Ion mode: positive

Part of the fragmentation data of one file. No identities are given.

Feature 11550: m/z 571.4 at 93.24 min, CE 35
|Ion m/z|Relative intensity|
|---|---|
|173.3|30|
|331.0|53|
|339.4|31|
|342.4|19|
|345.4|30|
|371.6|83|
|391.6|21|
|402.0|17|
|402.8|16|
|413.2|26|
|422.1|17|
|423.3|25|
|425.6|37|
|451.0|28|
|453.4|43|
|454.4|35|
|456.3|24|
|458.3|39|
|471.2|23|
|471.9|33|
|481.2|38|
|510.4|26|
|525.6|33|
|526.2|42|
|527.2|18|
|529.2|99|
|530.3|78|
|540.0|28|
|553.4|94|
|554.9|100|
|555.8|19|
|556.4|53|
|559.9|20|
|560.8|34|
|562.4|21|
|571.4|77|

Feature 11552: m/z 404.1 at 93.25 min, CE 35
|Ion m/z|Relative intensity|
|---|---|
|245.1|42|
|253.9|15|
|261.6|14|
|262.7|55|
|267.1|30|
|269.9|14|
|271.7|20|
|281.4|14|
|282.4|32|
|284.4|16|
|286.1|12|
|287.6|56|
|288.2|83|
|289.1|16|
|315.0|17|
|316.1|13|
|318.5|14|
|319.4|10|
|327.0|13|
|328.1|11|
|329.4|17|
|330.4|30|
|343.0|29|
|358.8|15|
|359.6|17|
|360.3|32|
|361.4|17|
|383.2|21|
|385.2|100|
|386.2|83|
|387.1|23|
|388.2|32|
|389.9|18|
|394.1|12|
|395.7|10|
|403.8|35|

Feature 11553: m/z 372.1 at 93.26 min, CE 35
|Ion m/z|Relative intensity|
|---|---|
|128.9|28|
|140.9|22|
|177.0|22|
|205.9|22|
|213.4|55|
|215.1|45|
|223.0|23|
|241.3|27|
|244.1|21|
|259.3|65|
|267.9|25|
|284.3|45|
|296.2|32|
|298.0|55|
|299.9|93|
|303.8|35|
|307.9|43|
|312.2|33|
|312.9|25|
|315.1|29|
|316.2|35|
|318.2|31|
|328.3|71|
|331.8|100|
|344.4|44|
|346.9|49|
|349.1|41|
|353.3|99|
|354.0|86|
|354.7|47|
|355.4|47|
|357.0|25|
|357.8|25|
|361.1|45|
|361.9|30|
|372.1|47|

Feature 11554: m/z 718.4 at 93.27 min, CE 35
|Ion m/z|Relative intensity|
|---|---|
|258.2|14|
|325.3|18|
|353.1|13|
|354.2|13|
|422.4|15|
|440.3|17|
|446.1|15|
|450.4|17|
|460.5|50|
|467.3|44|
|468.4|25|
|485.4|27|
|575.5|100|
|576.6|19|
|588.5|14|
|596.4|27|
|609.1|32|
|626.0|95|
|634.1|21|
|645.1|15|
|649.3|25|
|651.8|48|
|654.3|59|
|656.3|23|
|661.1|24|
|673.9|18|
|697.9|35|
|699.6|20|
|700.6|28|
|703.1|34|
|704.2|34|
|705.4|64|
|706.3|37|
|707.2|32|
|708.4|23|
|709.6|19|

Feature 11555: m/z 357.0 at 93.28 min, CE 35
|Ion m/z|Relative intensity|
|---|---|
|165.8|5|
|199.0|5|
|200.4|3|
|247.7|3|
|267.1|6|
|268.3|3|
|269.0|24|
|271.1|4|
|283.3|3|
|284.9|35|
|285.8|25|
|286.9|100|
|291.0|4|
|293.2|7|
|294.8|6|
|296.0|5|
|297.0|11|
|300.0|5|
|301.1|16|
|312.8|7|
|313.7|5|
|318.8|17|
|320.1|4|
|327.9|3|
|329.1|4|
|330.4|7|
|332.5|3|
|334.0|6|
|334.9|6|
|338.4|38|
|339.2|15|
|341.0|5|
|342.3|5|
|345.4|7|
|346.3|5|
|347.4|3|

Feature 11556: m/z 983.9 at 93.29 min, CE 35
|Ion m/z|Relative intensity|
|---|---|
|345.1|16|
|460.5|18|
|499.3|14|
|575.4|39|
|578.4|13|
|596.4|15|
|613.4|32|
|684.8|11|
|688.5|30|
|730.1|11|
|733.3|22|
|751.5|14|
|803.8|11|
|815.8|18|
|839.8|38|
|841.9|12|
|852.2|12|
|859.2|37|
|870.1|72|
|890.4|100|
|899.7|23|
|900.6|21|
|901.6|16|
|903.1|14|
|907.4|19|
|910.3|16|
|912.9|10|
|914.3|42|
|915.0|12|
|925.0|13|
|964.0|14|
|965.1|35|
|965.9|30|
|966.9|18|
|968.1|31|
|968.8|13|

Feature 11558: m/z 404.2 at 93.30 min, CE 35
|Ion m/z|Relative intensity|
|---|---|
|244.1|11|
|245.0|19|
|246.4|13|
|253.8|34|
|261.5|12|
|262.8|33|
|263.8|9|
|271.7|13|
|281.2|13|
|282.3|25|
|283.1|9|
|285.1|10|
|286.2|15|
|287.0|13|
|288.1|100|
|300.2|13|
|301.1|9|
|329.2|12|
|330.2|20|
|330.9|23|
|340.2|15|
|341.1|9|
|347.1|13|
|359.9|13|
|362.5|13|
|363.8|13|
|377.9|10|
|380.2|13|
|380.9|15|
|385.2|41|
|385.9|36|
|386.7|41|
|388.2|10|
|392.1|22|
|400.0|11|
|404.1|22|

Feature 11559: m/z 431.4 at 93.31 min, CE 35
|Ion m/z|Relative intensity|
|---|---|
|209.0|16|
|210.9|7|
|239.1|3|
|287.1|4|
|289.1|8|
|295.1|9|
|304.4|3|
|305.1|4|
|311.3|3|
|315.0|3|
|318.3|4|
|319.0|46|
|320.9|100|
|321.8|7|
|341.0|3|
|343.0|31|
|354.8|3|
|356.5|4|
|357.9|5|
|359.1|10|
|360.6|47|
|367.2|11|
|370.6|4|
|371.8|4|
|384.9|4|
|387.1|3|
|388.1|3|
|390.0|13|
|402.2|6|
|407.1|7|
|407.8|15|
|413.1|65|
|414.4|20|
|416.1|5|
|419.9|7|
|431.1|9|

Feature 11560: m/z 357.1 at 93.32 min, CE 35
|Ion m/z|Relative intensity|
|---|---|
|212.0|3|
|216.1|6|
|228.9|5|
|230.0|12|
|232.9|4|
|240.8|3|
|248.0|4|
|266.9|6|
|268.1|4|
|269.0|23|
|270.2|3|
|271.2|4|
|274.4|3|
|283.2|8|
|284.2|3|
|285.0|19|
|286.8|100|
|290.5|8|
|293.0|6|
|296.5|11|
|297.2|7|
|299.0|3|
|300.9|14|
|312.9|12|
|313.5|4|
|314.2|3|
|319.2|3|
|329.4|8|
|331.9|4|
|338.4|13|
|339.1|9|
|340.4|5|
|341.1|12|
|345.0|3|
|354.5|4|
|357.0|12|

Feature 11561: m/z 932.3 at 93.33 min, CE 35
|Ion m/z|Relative intensity|
|---|---|
|460.3|10|
|575.2|14|
|688.5|22|
|689.6|8|
|721.7|8|
|759.1|10|
|768.0|13|
|771.2|23|
|777.9|8|
|788.5|7|
|797.3|10|
|803.6|12|
|811.5|10|
|815.3|8|
|840.8|9|
|846.7|9|
|850.8|7|
|856.3|10|
|859.4|11|
|860.9|15|
|863.3|9|
|864.3|15|
|867.4|11|
|868.4|22|
|869.7|42|
|870.5|19|
|872.7|10|
|888.0|8|
|890.5|9|
|912.2|10|
|913.3|19|
|914.6|90|
|916.6|100|
|917.8|29|
|919.9|13|
|920.6|71|

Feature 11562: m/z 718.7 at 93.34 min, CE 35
|Ion m/z|Relative intensity|
|---|---|
|240.1|13|
|325.3|17|
|345.2|14|
|353.1|30|
|354.2|14|
|422.3|22|
|450.4|23|
|460.4|36|
|467.3|34|
|468.2|29|
|484.6|20|
|485.2|23|
|573.4|12|
|575.5|100|
|576.2|19|
|577.3|21|
|578.4|12|
|586.6|24|
|587.3|13|
|588.4|12|
|597.6|13|
|626.1|56|
|651.5|19|
|654.3|24|
|655.2|13|
|678.1|24|
|698.3|15|
|700.3|24|
|701.2|27|
|702.6|15|
|703.5|24|
|704.3|19|
|705.2|32|
|706.3|32|
|708.8|13|
|709.8|30|

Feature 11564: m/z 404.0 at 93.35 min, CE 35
|Ion m/z|Relative intensity|
|---|---|
|244.1|7|
|245.0|17|
|249.1|18|
|253.8|7|
|261.8|7|
|262.8|26|
|267.1|41|
|270.0|10|
|271.0|8|
|276.0|10|
|281.1|10|
|282.4|26|
|283.2|9|
|286.0|7|
|287.1|12|
|288.1|44|
|291.1|8|
|296.2|7|
|315.2|8|
|329.1|16|
|330.1|13|
|337.3|8|
|342.7|16|
|345.1|8|
|347.5|8|
|358.9|31|
|360.6|14|
|361.6|8|
|362.6|14|
|380.0|12|
|383.3|13|
|385.2|100|
|386.1|37|
|387.4|10|
|388.3|13|
|403.9|8|

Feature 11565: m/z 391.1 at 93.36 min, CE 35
|Ion m/z|Relative intensity|
|---|---|
|211.0|19|
|225.1|9|
|244.0|9|
|245.3|14|
|254.8|9|
|262.8|20|
|272.9|9|
|277.0|10|
|278.1|14|
|282.9|9|
|297.5|15|
|298.6|8|
|304.6|13|
|306.2|9|
|308.7|10|
|316.5|18|
|318.5|13|
|319.4|11|
|330.0|30|
|333.3|23|
|335.1|33|
|336.4|14|
|345.8|16|
|347.0|27|
|348.0|10|
|352.0|8|
|362.7|14|
|364.9|9|
|367.7|11|
|372.3|100|
|373.2|60|
|374.1|22|
|379.9|9|
|382.4|22|
|384.7|11|
|390.9|30|

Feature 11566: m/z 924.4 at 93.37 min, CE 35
|Ion m/z|Relative intensity|
|---|---|
|308.4|9|
|345.4|23|
|353.2|9|
|449.7|9|
|460.5|24|
|467.2|11|
|468.3|11|
|485.3|13|
|499.3|9|
|575.4|38|
|688.6|100|
|689.5|17|
|695.2|75|
|747.6|11|
|751.5|22|
|752.2|14|
|753.5|12|
|762.8|20|
|800.5|32|
|801.3|9|
|803.4|43|
|804.5|13|
|807.1|19|
|837.9|15|
|838.7|13|
|844.6|9|
|850.8|24|
|855.5|13|
|856.4|9|
|859.1|30|
|859.8|11|
|861.4|18|
|864.5|16|
|906.1|16|
|909.0|22|
|909.8|9|

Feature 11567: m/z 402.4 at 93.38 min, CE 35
|Ion m/z|Relative intensity|
|---|---|
|110.9|14|
|159.9|9|
|175.4|9|
|185.9|18|
|203.9|11|
|215.1|11|
|244.1|26|
|255.0|11|
|260.0|18|
|261.7|85|
|263.2|17|
|266.2|23|
|274.2|10|
|281.1|79|
|286.1|73|
|287.2|10|
|304.1|15|
|308.1|16|
|321.7|12|
|331.8|24|
|334.4|16|
|342.0|27|
|343.1|9|
|358.1|78|
|359.5|11|
|360.1|17|
|361.0|11|
|379.0|11|
|384.2|100|
|385.2|42|
|386.1|22|
|387.2|37|
|392.9|37|
|393.7|10|
|395.5|11|
|402.0|24|

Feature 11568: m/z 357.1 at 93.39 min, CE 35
|Ion m/z|Relative intensity|
|---|---|
|190.0|7|
|199.1|29|
|200.0|5|
|216.8|5|
|221.2|4|
|241.0|5|
|243.1|6|
|253.1|9|
|268.4|10|
|269.1|46|
|275.1|5|
|282.6|15|
|284.9|34|
|285.9|18|
|287.0|100|
|288.8|6|
|293.2|6|
|295.4|12|
|296.1|7|
|297.2|6|
|301.0|6|
|313.2|13|
|315.1|5|
|315.9|21|
|318.9|15|
|329.1|8|
|338.3|17|
|339.1|30|
|340.2|16|
|341.1|17|
|343.7|10|
|346.8|10|
|347.9|13|
|349.7|8|
|355.1|11|
|356.9|16|

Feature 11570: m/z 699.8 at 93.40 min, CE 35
|Ion m/z|Relative intensity|
|---|---|
|345.5|7|
|353.2|8|
|445.9|9|
|446.9|12|
|455.5|19|
|456.4|6|
|460.4|22|
|461.6|6|
|467.3|7|
|468.4|7|
|485.3|9|
|526.6|8|
|539.8|12|
|540.5|6|
|574.9|6|
|575.5|100|
|576.6|16|
|583.7|18|
|591.0|6|
|619.3|21|
|621.5|6|
|626.4|6|
|629.1|38|
|629.8|54|
|632.4|7|
|636.0|9|
|638.5|9|
|639.6|8|
|681.0|10|
|684.6|15|
|685.5|7|
|686.1|13|
|687.3|11|
|688.3|52|
|689.6|11|
|690.5|9|

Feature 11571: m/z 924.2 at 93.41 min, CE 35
|Ion m/z|Relative intensity|
|---|---|
|345.5|20|
|353.2|12|
|450.3|13|
|460.4|36|
|467.3|21|
|485.3|17|
|513.4|13|
|541.4|11|
|575.4|34|
|688.4|100|
|689.5|24|
|695.3|82|
|708.6|35|
|742.0|14|
|747.3|13|
|751.7|28|
|756.9|17|
|762.8|35|
|800.7|41|
|803.6|47|
|804.8|14|
|807.2|35|
|811.4|12|
|838.3|16|
|850.4|13|
|851.2|14|
|855.8|21|
|856.5|12|
|859.0|40|
|859.7|20|
|861.1|19|
|864.8|17|
|905.8|12|
|908.6|13|
|911.7|18|
|912.8|11|

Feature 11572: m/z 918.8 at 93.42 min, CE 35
|Ion m/z|Relative intensity|
|---|---|
|345.2|15|
|460.4|21|
|497.3|9|
|566.4|8|
|575.5|22|
|607.7|11|
|628.1|9|
|688.6|100|
|689.9|11|
|695.2|39|
|725.7|10|
|735.9|13|
|741.4|15|
|744.4|9|
|753.9|9|
|756.3|10|
|757.2|14|
|791.0|39|
|797.7|20|
|803.5|58|
|804.7|14|
|806.6|15|
|807.7|12|
|827.5|11|
|839.5|13|
|843.0|18|
|848.3|9|
|849.2|17|
|850.4|25|
|856.3|13|
|859.1|43|
|859.8|21|
|875.1|12|
|903.5|8|
|906.3|18|
|907.2|12|

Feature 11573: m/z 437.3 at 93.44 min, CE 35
|Ion m/z|Relative intensity|
|---|---|
|303.1|100|
|377.3|3|

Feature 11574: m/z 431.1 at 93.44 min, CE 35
|Ion m/z|Relative intensity|
|---|---|
|209.0|26|
|210.9|9|
|227.1|7|
|289.5|8|
|291.2|5|
|310.1|8|
|316.2|5|
|318.9|47|
|320.9|100|
|341.1|16|
|342.1|17|
|343.1|23|
|356.3|7|
|358.9|26|
|359.9|36|
|360.9|43|
|363.0|5|
|366.6|11|
|367.2|16|
|370.3|8|
|371.1|11|
|372.1|11|
|374.3|11|
|385.0|14|
|387.9|12|
|389.2|6|
|390.0|11|
|405.2|5|
|406.4|5|
|407.6|38|
|412.2|39|
|413.1|69|
|414.3|7|
|421.2|8|
|422.2|10|
|430.7|10|

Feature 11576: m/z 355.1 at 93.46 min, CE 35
|Ion m/z|Relative intensity|
|---|---|
|267.1|23|
|269.0|13|
|285.0|100|
|298.8|4|
|310.7|3|
|331.8|2|
|336.1|4|
|337.2|5|
|339.1|4|
|354.9|3|

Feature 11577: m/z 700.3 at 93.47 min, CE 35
|Ion m/z|Relative intensity|
|---|---|
|345.1|11|
|353.2|6|
|445.9|8|
|447.2|12|
|455.7|22|
|456.5|7|
|460.4|25|
|467.3|6|
|485.3|9|
|526.0|6|
|540.1|8|
|575.4|100|
|576.5|21|
|583.6|13|
|619.3|9|
|620.2|7|
|626.7|7|
|629.0|8|
|629.6|75|
|630.8|14|
|632.4|6|
|636.0|19|
|638.4|6|
|639.0|5|
|639.7|5|
|654.4|6|
|655.1|5|
|681.5|5|
|682.4|4|
|684.2|12|
|685.0|7|
|686.4|6|
|687.4|15|
|688.4|32|
|689.7|10|
|690.9|9|

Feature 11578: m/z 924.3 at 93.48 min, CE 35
|Ion m/z|Relative intensity|
|---|---|
|325.3|13|
|345.3|25|
|354.3|10|
|450.1|9|
|460.5|20|
|461.5|9|
|468.1|13|
|485.4|16|
|575.4|29|
|688.4|100|
|689.6|20|
|695.2|85|
|708.9|10|
|751.8|19|
|753.5|10|
|755.6|12|
|762.6|25|
|765.4|14|
|791.0|12|
|798.3|12|
|801.1|28|
|803.4|37|
|804.6|14|
|806.7|14|
|807.8|10|
|811.0|18|
|815.6|9|
|838.1|16|
|850.1|10|
|855.8|33|
|856.6|14|
|859.0|23|
|861.3|23|
|864.4|11|
|908.8|31|
|912.2|18|

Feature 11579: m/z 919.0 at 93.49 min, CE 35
|Ion m/z|Relative intensity|
|---|---|
|345.1|15|
|365.1|26|
|383.1|21|
|460.4|26|
|480.2|12|
|497.3|23|
|566.9|18|
|575.3|41|
|688.5|100|
|689.6|11|
|695.0|44|
|695.8|28|
|751.6|60|
|752.4|19|
|753.5|19|
|757.6|24|
|776.4|10|
|780.0|13|
|784.9|17|
|785.9|11|
|791.6|32|
|795.3|21|
|803.7|62|
|806.7|13|
|829.0|53|
|846.5|17|
|850.9|29|
|855.0|20|
|858.7|53|
|859.4|80|
|860.2|19|
|900.3|17|
|901.1|14|
|903.5|24|
|906.7|11|
|907.9|15|

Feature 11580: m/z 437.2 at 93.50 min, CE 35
|Ion m/z|Relative intensity|
|---|---|
|303.2|100|
|369.6|2|
|377.2|4|
|395.6|2|
|418.4|2|
|419.4|4|

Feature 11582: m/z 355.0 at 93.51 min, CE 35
|Ion m/z|Relative intensity|
|---|---|
|119.1|4|
|219.2|2|
|267.0|24|
|269.0|5|
|283.1|2|
|285.0|100|
|310.1|2|
|336.3|10|
|337.1|8|
|339.1|8|
|354.7|6|

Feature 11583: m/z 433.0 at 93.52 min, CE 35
|Ion m/z|Relative intensity|
|---|---|
|209.0|52|
|220.2|15|
|233.3|19|
|243.9|17|
|263.2|15|
|266.9|16|
|291.4|55|
|305.4|16|
|306.9|26|
|316.2|19|
|318.3|16|
|319.1|25|
|320.9|54|
|322.9|93|
|342.9|17|
|345.2|75|
|358.9|15|
|360.8|31|
|363.8|20|
|367.2|50|
|369.4|36|
|374.2|17|
|375.2|18|
|376.3|18|
|377.3|21|
|378.7|25|
|389.5|28|
|393.2|18|
|397.5|29|
|414.5|100|
|415.4|59|
|417.5|40|
|421.1|15|
|428.2|15|
|430.1|17|
|431.0|22|

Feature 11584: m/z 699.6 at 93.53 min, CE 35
|Ion m/z|Relative intensity|
|---|---|
|345.3|14|
|353.3|9|
|445.9|11|
|446.8|9|
|455.2|18|
|456.0|15|
|460.4|27|
|461.5|7|
|467.3|7|
|485.4|8|
|540.2|9|
|575.3|100|
|576.5|24|
|583.3|11|
|619.4|15|
|621.2|6|
|623.7|9|
|624.8|6|
|626.4|19|
|629.2|77|
|629.9|19|
|630.6|10|
|632.1|6|
|635.6|10|
|636.2|9|
|638.7|11|
|655.8|8|
|681.2|6|
|682.1|6|
|683.0|9|
|683.8|7|
|685.0|12|
|686.3|19|
|687.3|7|
|688.5|49|
|690.2|21|

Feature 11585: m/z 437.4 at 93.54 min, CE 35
|Ion m/z|Relative intensity|
|---|---|
|303.1|100|
|377.3|5|
|419.3|2|

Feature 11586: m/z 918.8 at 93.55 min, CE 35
|Ion m/z|Relative intensity|
|---|---|
|460.4|29|
|479.3|10|
|499.4|8|
|575.4|42|
|670.7|14|
|677.0|9|
|686.6|11|
|688.5|100|
|689.5|14|
|694.9|64|
|695.7|17|
|701.5|9|
|743.0|12|
|751.6|22|
|752.7|10|
|757.8|10|
|777.3|16|
|789.0|10|
|791.4|25|
|803.6|34|
|807.6|10|
|827.4|21|
|829.1|19|
|833.2|34|
|837.0|10|
|839.5|14|
|843.0|15|
|846.3|22|
|847.9|9|
|849.8|14|
|854.3|9|
|858.2|29|
|859.3|87|
|900.6|13|
|901.7|24|
|907.1|9|

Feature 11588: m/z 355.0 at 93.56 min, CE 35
|Ion m/z|Relative intensity|
|---|---|
|218.9|5|
|266.9|32|
|269.0|13|
|284.8|100|
|294.3|2|
|310.9|6|
|313.7|4|
|328.8|4|
|330.9|3|
|336.2|9|
|337.2|5|
|339.2|3|
|355.0|2|

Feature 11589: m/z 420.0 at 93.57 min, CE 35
|Ion m/z|Relative intensity|
|---|---|
|127.0|22|
|148.9|27|
|227.0|5|
|234.2|6|
|274.8|61|
|283.1|26|
|290.4|5|
|292.5|11|
|293.2|31|
|301.4|6|
|329.8|6|
|330.7|6|
|334.4|5|
|344.2|9|
|346.1|10|
|347.3|7|
|348.2|11|
|359.7|18|
|361.0|27|
|362.1|9|
|363.1|15|
|364.0|5|
|375.2|18|
|376.1|5|
|379.0|13|
|395.7|6|
|396.7|11|
|401.3|52|
|402.3|100|
|403.2|17|
|404.3|9|
|405.4|9|
|408.2|7|
|410.6|7|
|411.4|11|
|419.8|12|

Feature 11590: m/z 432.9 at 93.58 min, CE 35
|Ion m/z|Relative intensity|
|---|---|
|159.1|14|
|182.0|9|
|218.3|13|
|222.6|10|
|267.1|9|
|274.1|21|
|285.4|17|
|291.2|14|
|292.0|40|
|294.7|10|
|311.4|11|
|313.2|11|
|321.1|14|
|322.9|29|
|343.2|23|
|344.2|57|
|356.9|10|
|358.6|36|
|359.7|17|
|360.6|71|
|361.6|55|
|368.3|14|
|372.2|9|
|374.9|37|
|376.0|23|
|379.8|11|
|387.6|70|
|388.5|19|
|389.4|16|
|390.1|9|
|403.7|9|
|414.4|100|
|415.4|36|
|416.4|20|
|418.1|9|
|432.8|19|

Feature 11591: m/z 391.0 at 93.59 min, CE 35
|Ion m/z|Relative intensity|
|---|---|
|169.7|14|
|201.8|11|
|217.9|11|
|231.8|20|
|256.0|10|
|270.0|14|
|270.7|15|
|274.1|16|
|278.0|20|
|288.0|11|
|298.1|17|
|300.1|20|
|303.7|10|
|306.1|12|
|307.2|12|
|316.1|32|
|317.2|12|
|318.2|29|
|326.4|13|
|330.2|33|
|331.8|28|
|332.5|13|
|333.2|20|
|334.2|25|
|334.9|19|
|346.0|25|
|346.9|31|
|347.6|43|
|352.1|24|
|366.6|11|
|367.8|15|
|372.2|100|
|373.1|81|
|374.2|51|
|389.0|14|
|391.0|24|

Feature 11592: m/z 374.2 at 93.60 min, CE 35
|Ion m/z|Relative intensity|
|---|---|
|187.0|14|
|190.2|18|
|216.1|24|
|220.8|17|
|226.4|12|
|233.7|65|
|245.5|14|
|247.0|46|
|260.9|14|
|271.0|14|
|286.2|25|
|296.1|16|
|300.2|100|
|301.7|22|
|303.8|25|
|309.7|29|
|312.1|23|
|313.4|35|
|316.2|31|
|317.0|26|
|318.2|48|
|329.5|36|
|330.4|56|
|331.2|19|
|332.9|21|
|334.0|16|
|337.7|20|
|346.2|16|
|350.9|17|
|355.5|62|
|356.2|99|
|359.5|21|
|362.0|14|
|362.7|17|
|365.5|13|
|373.8|40|

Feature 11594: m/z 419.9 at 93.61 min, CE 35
|Ion m/z|Relative intensity|
|---|---|
|126.8|48|
|148.8|40|
|191.0|7|
|263.2|8|
|273.0|9|
|274.0|15|
|274.7|100|
|283.1|31|
|292.2|9|
|293.1|40|
|299.1|9|
|329.7|10|
|331.1|9|
|342.7|9|
|345.2|9|
|346.4|18|
|347.0|9|
|348.0|9|
|352.8|11|
|354.4|7|
|359.2|8|
|360.3|22|
|361.4|9|
|363.1|16|
|364.1|12|
|376.2|10|
|378.0|20|
|378.9|15|
|395.6|33|
|396.8|16|
|401.2|79|
|402.3|90|
|403.1|24|
|408.1|11|
|410.4|18|
|419.8|24|

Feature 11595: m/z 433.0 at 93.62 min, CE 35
|Ion m/z|Relative intensity|
|---|---|
|208.9|26|
|210.9|26|
|247.3|24|
|261.8|17|
|274.0|27|
|281.1|30|
|291.7|75|
|302.1|15|
|303.5|17|
|304.9|22|
|312.3|22|
|317.0|19|
|318.8|19|
|321.0|69|
|322.9|85|
|345.1|13|
|347.3|20|
|348.0|14|
|356.8|14|
|358.1|20|
|359.1|26|
|360.2|15|
|360.8|42|
|362.8|46|
|368.4|23|
|369.4|19|
|372.1|31|
|387.3|37|
|388.8|79|
|389.7|15|
|406.6|14|
|408.5|15|
|414.4|84|
|415.4|100|
|418.4|13|
|424.2|30|

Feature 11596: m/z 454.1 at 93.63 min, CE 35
|Ion m/z|Relative intensity|
|---|---|
|209.0|13|
|223.9|10|
|230.0|18|
|241.7|10|
|260.1|19|
|262.1|37|
|275.9|42|
|277.9|11|
|279.9|29|
|288.0|13|
|297.3|10|
|306.1|100|
|318.1|44|
|327.1|24|
|330.0|11|
|336.2|13|
|346.1|36|
|348.4|9|
|360.3|18|
|362.6|13|
|364.0|29|
|367.9|10|
|378.0|18|
|380.1|23|
|381.8|13|
|390.3|15|
|393.7|14|
|397.8|14|
|398.7|13|
|410.1|24|
|412.2|15|
|435.3|56|
|436.5|23|
|438.4|17|
|439.1|19|
|444.6|13|

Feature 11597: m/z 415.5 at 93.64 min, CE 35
|Ion m/z|Relative intensity|
|---|---|
|118.8|100|
|126.9|8|
|132.9|16|
|144.8|3|
|151.0|4|
|227.1|6|
|247.0|7|
|251.3|2|
|259.1|4|
|277.0|15|
|279.1|5|
|295.1|35|
|327.1|2|
|344.7|3|
|397.4|11|
